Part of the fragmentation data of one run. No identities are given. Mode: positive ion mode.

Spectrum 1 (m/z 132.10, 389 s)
msms = [(90.9023,100),(72.9355,41),(55.9337,24),(73.9366,24),(62.9284,20),(113.9650,16),(86.0959,15),(71.9274,10),(117.0592,5),(132.1020,5),(90.9422,4),(89.9395,4)]

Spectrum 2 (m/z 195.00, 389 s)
msms = [(177.0591,100),(149.0673,92),(145.0269,68),(136.0483,66),(103.0559,51),(152.0606,46),(131.0848,43),(134.0384,29),(89.0342,24),(77.0413,22),(177.0472,17),(177.0895,17),(149.0936,15),(117.0366,14),(95.0507,12),(63.0273,10)]

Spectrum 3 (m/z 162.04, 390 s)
msms = [(73.0283,100),(116.0712,34),(102.9474,16),(70.0659,12),(57.9386,9),(98.9614,6),(58.9432,6)]

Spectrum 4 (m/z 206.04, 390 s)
msms = [(132.0815,100),(144.0837,71),(131.0498,68),(160.0995,60),(133.0797,59),(147.0637,43),(116.0543,43),(160.0727,40),(145.0851,38),(131.0805,36),(188.0721,33),(160.0784,30),(131.0684,27),(130.0700,27),(115.0521,25),(189.0790,22),(118.0618,9),(92.0567,8)]

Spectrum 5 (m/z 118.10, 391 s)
msms = [(72.9359,100),(58.0645,71),(71.9278,33),(55.9339,31),(89.9369,23),(59.0730,20),(91.0522,12),(59.9305,10),(100.9389,4)]

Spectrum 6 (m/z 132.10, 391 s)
msms = [(90.9021,100),(72.9354,43),(103.9556,26),(117.0562,20),(62.9287,16),(73.9376,15),(130.0606,12),(55.9352,10),(90.0491,9),(71.9254,7),(113.9621,6),(90.9374,6),(89.0420,6),(71.9299,4)]

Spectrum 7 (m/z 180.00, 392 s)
msms = [(138.9582,100)]

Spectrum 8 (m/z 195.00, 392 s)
msms = [(131.0854,100),(111.0422,37),(95.0520,34),(55.0536,26),(125.0943,13)]

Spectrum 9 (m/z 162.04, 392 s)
msms = [(73.0286,100),(116.0719,32),(70.0618,12),(144.0702,8),(102.9388,7)]

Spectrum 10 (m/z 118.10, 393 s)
msms = [(72.9375,100),(58.0646,75),(71.9298,34),(55.9342,32),(59.0723,29),(89.9398,28),(76.9305,10),(59.9303,6)]

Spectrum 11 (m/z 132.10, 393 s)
msms = [(90.9028,100),(72.9328,40),(130.0635,25),(90.9403,16),(73.9381,16),(115.0535,12),(55.9356,12),(117.0553,11),(62.9284,7),(71.9288,7),(113.9594,7),(56.9364,5),(77.0425,5),(86.0923,4),(89.9354,4)]

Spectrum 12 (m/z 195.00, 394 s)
msms = [(163.0748,100),(81.0708,88),(177.0939,70),(135.0419,61),(77.0375,46),(93.0657,13)]

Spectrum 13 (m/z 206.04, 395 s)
msms = [(133.0805,100),(130.0621,87),(131.0663,69),(116.0528,61),(120.0756,45),(106.0709,39),(146.0553,36),(115.0518,36),(118.0650,33),(133.0917,30),(115.0793,24),(179.0868,20),(118.0691,16),(77.0350,13),(77.0424,13),(132.0758,13),(188.0739,10),(105.0666,8)]

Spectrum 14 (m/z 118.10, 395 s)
msms = [(72.9369,100),(58.0647,59),(55.9336,32),(71.9288,28),(89.9391,14),(59.0743,13),(59.9303,7),(91.0585,7),(76.9266,6)]

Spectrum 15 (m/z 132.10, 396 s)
msms = [(90.9026,100),(72.9353,42),(90.9410,23),(55.9334,16),(89.9408,15),(62.9281,14),(73.9366,13),(115.0535,12),(71.9302,11),(130.0684,10),(113.9539,8),(117.0585,7),(113.9613,6),(90.0438,4)]

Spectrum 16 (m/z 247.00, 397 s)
msms = [(215.0845,100),(226.8215,77),(205.8992,73),(172.8658,67),(146.0703,62)]

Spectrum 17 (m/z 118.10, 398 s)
msms = [(72.9371,100),(58.0656,67),(71.9291,53),(55.9343,37),(89.9400,23),(59.0732,19),(91.0556,8),(76.9298,8),(59.9298,8)]

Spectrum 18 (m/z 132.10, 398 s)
msms = [(90.9022,100),(72.9378,34),(73.9372,14),(62.9281,13),(117.0554,9),(55.9330,8),(113.9552,8),(71.9302,7),(89.9355,7)]

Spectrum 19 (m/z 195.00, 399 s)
msms = [(163.0809,100),(149.0972,85),(95.0885,68),(132.9025,60),(91.0519,50),(77.0356,46),(77.0412,31),(177.0517,23),(81.0676,16)]

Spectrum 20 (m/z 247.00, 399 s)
msms = [(229.0796,100),(200.8529,37),(115.0779,28),(169.8678,23),(57.0306,20),(130.0591,15),(205.9074,13),(205.8608,13),(205.0556,13)]

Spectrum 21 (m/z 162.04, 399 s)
msms = [(73.0275,100),(116.0714,38),(120.0777,25),(130.9587,16),(144.0659,13),(148.9622,9),(70.0642,8),(120.9512,8),(55.9346,6)]

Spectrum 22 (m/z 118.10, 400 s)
msms = [(72.9365,100),(58.0648,89),(71.9272,43),(55.9334,23),(59.0716,18),(89.9412,16),(91.0533,12),(76.9338,11)]

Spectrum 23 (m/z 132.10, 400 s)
msms = [(90.9015,100),(72.9348,46),(62.9280,22),(73.9352,19),(55.9338,18),(90.9394,15),(71.9274,11),(56.9377,8),(89.9386,7),(113.9633,6),(103.9543,5)]

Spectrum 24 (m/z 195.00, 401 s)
msms = [(163.0672,100),(163.0789,67),(159.1142,66),(77.0412,46),(163.0924,33)]

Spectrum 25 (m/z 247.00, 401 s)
msms = [(172.8688,100),(201.0883,25),(205.8874,19),(84.9570,16),(72.9394,15),(205.9168,12),(157.0396,11)]

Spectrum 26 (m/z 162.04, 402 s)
msms = [(73.0272,100),(116.0723,42),(70.0647,9),(144.0644,9),(84.9583,7),(102.9414,7),(99.9712,6),(57.9355,4)]

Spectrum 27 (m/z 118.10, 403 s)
msms = [(72.9366,100),(58.0644,87),(71.9293,48),(55.9329,34),(89.9397,22),(59.0727,21),(76.9297,15),(59.9300,13),(58.9522,7),(99.9472,6),(91.0545,4)]

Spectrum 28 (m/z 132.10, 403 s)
msms = [(90.9028,100),(72.9357,29),(62.9278,20),(89.9405,17),(55.9349,17),(71.9292,9),(113.9582,7),(90.9441,6),(73.9422,5),(56.9357,5)]

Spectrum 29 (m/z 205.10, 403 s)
msms = [(188.0715,100),(118.0644,67),(130.0678,56),(146.0622,56),(117.0573,52),(132.0778,45),(115.0557,38),(103.0501,18),(144.0863,16),(159.0856,11),(119.0754,10),(116.0695,9),(55.9356,8),(188.1049,6),(170.0583,6),(143.0765,5)]

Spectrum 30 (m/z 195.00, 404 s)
msms = [(145.0287,100),(117.0362,70),(177.0531,66),(134.0379,41),(89.0413,28),(78.0451,25),(105.0355,14),(121.0683,11),(167.0866,9),(163.0805,9),(63.0247,8),(77.0378,8),(51.0234,7),(91.0516,5),(177.0892,5)]

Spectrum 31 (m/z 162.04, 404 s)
msms = [(73.0278,100),(116.0689,43),(70.0662,17),(98.9587,16),(102.9416,8),(126.9653,8),(118.0625,7),(146.0975,6),(144.0624,6),(58.9408,5),(99.9775,5)]

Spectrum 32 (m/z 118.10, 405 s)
msms = [(72.9369,100),(58.0646,92),(55.9345,45),(71.9298,41),(89.9388,27),(59.0715,14),(76.9292,10),(100.9416,9),(56.9437,5),(59.9273,4)]

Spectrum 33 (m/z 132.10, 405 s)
msms = [(90.9033,100),(72.9363,52),(62.9285,17),(71.9291,14),(73.9384,12),(55.9326,11),(89.9383,11),(90.9398,8),(103.9561,7),(56.9344,5),(100.9431,4)]

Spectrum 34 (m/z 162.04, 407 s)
msms = [(73.0278,100),(116.0695,45),(70.0632,19),(98.9601,10),(102.9415,9),(57.9328,5)]

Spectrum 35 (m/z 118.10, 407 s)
msms = [(72.9370,100),(58.0643,65),(55.9341,36),(71.9302,29),(59.0722,18),(76.9333,15),(89.9368,14),(58.9522,7),(99.9740,5)]

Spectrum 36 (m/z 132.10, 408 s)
msms = [(90.9031,100),(72.9353,39),(90.9414,15),(55.9342,11),(62.9316,11),(73.9374,10),(71.9294,9),(113.9589,7),(103.9519,5),(89.9442,4)]

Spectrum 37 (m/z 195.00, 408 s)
msms = [(177.0642,100),(117.0341,35),(149.0563,32),(145.0353,31),(135.0788,23),(63.0211,21),(135.0468,15),(134.0366,15),(136.0468,8),(121.0978,7)]

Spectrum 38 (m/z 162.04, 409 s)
msms = [(73.0284,100),(116.0715,41),(70.0678,19),(120.9572,10),(84.9627,10),(102.9403,7),(58.9388,5),(144.0438,5)]

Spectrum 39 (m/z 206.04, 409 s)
msms = [(130.0689,100),(142.0637,85),(188.0704,67),(77.0410,35),(118.0645,35),(115.0561,26),(164.8978,10)]

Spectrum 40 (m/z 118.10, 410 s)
msms = [(72.9364,100),(58.0657,67),(71.9290,39),(55.9346,32),(89.9404,26),(59.0720,21),(76.9302,7),(59.9294,6),(58.9502,6)]

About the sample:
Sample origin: Mus musculus
Instrument: ABI Sciex 5600 TripleTOF
Study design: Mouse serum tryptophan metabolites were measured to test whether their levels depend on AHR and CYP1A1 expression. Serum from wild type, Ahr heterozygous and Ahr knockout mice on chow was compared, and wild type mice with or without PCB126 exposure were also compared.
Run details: treatment: PCB126; material: serum; genotype: wild type; chromatography: Reversed phase; ACQUITY UPLC BEH C18 (100 x 2.1mm,1.7um)
Data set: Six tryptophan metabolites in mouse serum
